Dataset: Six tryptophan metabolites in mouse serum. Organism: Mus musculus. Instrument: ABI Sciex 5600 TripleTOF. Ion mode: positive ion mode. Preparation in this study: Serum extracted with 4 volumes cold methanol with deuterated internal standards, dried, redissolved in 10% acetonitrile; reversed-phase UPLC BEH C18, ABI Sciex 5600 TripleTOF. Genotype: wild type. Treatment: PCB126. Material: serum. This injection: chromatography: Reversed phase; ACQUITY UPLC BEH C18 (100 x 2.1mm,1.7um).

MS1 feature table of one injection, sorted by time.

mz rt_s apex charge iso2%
874.7315 561 3.7e2 2 -
700.2870 561 3.3e2 - -
999.6890 561 2.7e2 - -
999.9778 561 2.6e2 - -
700.3866 561 2.5e2 - -
700.0858 561 2.1e2 - -
936.4169 561 1.2e2 - -
59.0489 561 7.9e1 - -
853.7192 563 1.7e3 - -
759.5299 563 1.5e3 - -
759.6425 563 9.2e2 - -
683.2779 563 7.5e2 2 -
683.6780 563 5.4e2 - -
758.8631 563 3.4e2 - -
621.4335 563 3.3e2 - -
759.8673 563 3.3e2 - -
874.6059 563 2.9e2 - -
621.2529 563 2.3e2 - -
979.1088 563 1.3e2 - -
975.6774 566 2.1e3 1 -
759.0838 566 2.0e3 3 -
854.4718 566 1.4e3 - -
976.2525 566 1.3e3 - -
975.5349 566 1.2e3 1 -
758.9744 566 1.2e3 - -
683.4759 566 1.1e3 - -
683.3779 566 1.0e3 - -
976.3925 566 8.5e2 - -
683.5756 566 8.3e2 - -
854.5957 566 7.2e2 - -
853.5938 566 5.8e2 - -
975.3909 566 4.3e2 - -
875.4816 566 4.1e2 - -
621.3452 566 3.5e2 - -
621.5266 566 2.9e2 - -
860.5869 566 2.5e2 - -
621.6145 566 2.1e2 - -
777.1994 566 1.6e2 - -
183.1009 566 1.5e2 - -
205.0856 566 9.5e1 - -
96.9603 568 6.0e2 - -
329.1934 568 5.9e2 - -
983.6588 568 5.0e2 - -
126.9625 568 4.4e2 - -
985.6522 568 3.0e2 - -
860.8354 568 2.8e2 - -
327.1769 568 2.7e2 - -
372.1051 568 2.7e2 - -
437.2349 568 2.3e2 - -
237.1485 568 2.2e2 - -
397.1816 568 2.2e2 - -
186.2208 568 2.2e2 - -
313.1440 568 2.0e2 - -
261.1302 568 1.8e2 - -
255.0590 568 1.4e2 - -
130.1584 568 1.4e2 - -
153.0535 568 1.4e2 - -
56.0494 568 1.3e2 - -
209.9343 568 1.2e2 - -
439.1927 573 3.5e2 - -
369.1912 573 2.8e2 - -
387.1998 573 2.7e2 - -
197.1156 573 1.5e2 - -
249.1827 573 7.2e1 - -
137.9632 575 8.9e1 - -
80.0492 575 8.9e1 - -
514.2831 577 1.2e3 - -
496.2726 577 6.6e2 - -
536.2660 577 5.9e2 - -
68.9932 577 3.4e2 - -
412.2909 577 2.4e2 - -
459.2554 577 2.3e2 - -
316.1809 577 2.1e2 - -
279.1205 577 1.5e2 - -
215.0910 577 1.5e2 - -
163.0762 577 1.5e2 - -
432.2745 577 1.3e2 - -
90.5066 577 1.3e2 - -
171.9931 577 1.3e2 - -
281.1357 577 1.2e2 - -
161.0951 577 1.2e2 - -
238.1774 580 8.3e2 - -
301.1621 580 7.2e2 - -
447.2930 580 4.5e2 - -
351.2386 580 4.2e2 - -
475.2855 580 4.1e2 - -
387.2350 580 4.1e2 - -
417.2453 580 3.9e2 - -
367.2081 580 3.8e2 - -
484.3506 580 3.4e2 - -
293.1970 580 3.4e2 - -
985.5448 580 3.0e2 - -
551.3374 580 2.4e2 - -
505.3330 580 2.3e2 - -
338.2192 580 2.2e2 - -
531.3073 580 2.0e2 - -
108.9596 580 1.9e2 - -
235.1311 580 1.9e2 - -
267.1576 580 1.8e2 - -
225.1473 580 1.5e2 - -
